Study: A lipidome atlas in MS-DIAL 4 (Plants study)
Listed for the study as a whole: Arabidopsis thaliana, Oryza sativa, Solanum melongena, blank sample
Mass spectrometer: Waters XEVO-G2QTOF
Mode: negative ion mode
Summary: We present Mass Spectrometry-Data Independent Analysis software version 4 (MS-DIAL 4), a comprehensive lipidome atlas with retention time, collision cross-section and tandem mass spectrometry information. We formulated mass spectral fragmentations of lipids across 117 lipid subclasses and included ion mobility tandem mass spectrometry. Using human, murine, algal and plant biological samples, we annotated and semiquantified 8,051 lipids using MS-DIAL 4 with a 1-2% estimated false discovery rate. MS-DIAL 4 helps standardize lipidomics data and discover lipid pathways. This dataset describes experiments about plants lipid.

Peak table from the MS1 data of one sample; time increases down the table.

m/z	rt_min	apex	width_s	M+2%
985.7507	6.59	3.3e2	3	-
146.8792	6.59	2.8e2	3	-
930.7091	6.60	5.5e2	7	-
672.4776	6.60	4.2e2	5	-
900.7055	6.60	3.5e2	11	-
142.8830	6.60	3.0e2	5	-
1099.7689	6.60	2.5e2	4	-
815.5585	6.60	2.5e2	5	-
1019.7714	6.61	5.7e2	7	-
764.6133	6.61	4.4e2	5	-
914.6896	6.61	3.8e2	5	-
944.7183	6.62	5.3e2	4	-
1020.7951	6.62	3.8e2	5	-
911.7022	6.63	6.5e2	3	-
630.5234	6.63	4.2e2	4	-
694.4571	6.63	4.0e2	2	-
699.5042	6.63	2.6e2	3	-
583.4678	6.64	3.0e2	3	-
629.5321	6.64	6.3e2	3	-
899.7042	6.65	7.3e2	4	-
697.4846	6.65	3.8e2	8	-
988.7713	6.65	3.6e2	7	-
148.0523	6.65	2.8e2	7	-
101.9339	6.66	4.8e2	7	-
144.9245	6.66	3.5e2	14	-
938.5285	6.66	3.3e2	6	-
106.0437	6.66	3.0e2	4	-
137.0105	6.66	2.6e2	5	-
905.7031	6.67	4.9e2	7	-
1445.9603	6.67	4.5e2	5	-
730.6489	6.67	4.2e2	5	-
195.8123	6.67	3.4e2	7	-
987.7698	6.69	5.2e2	6	-
956.7333	6.69	4.3e2	4	-
589.5264	6.69	2.8e2	8	-
937.5252	6.70	5.0e2	7	-
112.9844	6.70	2.5e2	5	-
742.6781	6.71	4.3e2	5	-
897.6811	6.71	4.0e2	7	-
867.6470	6.71	2.9e2	6	-
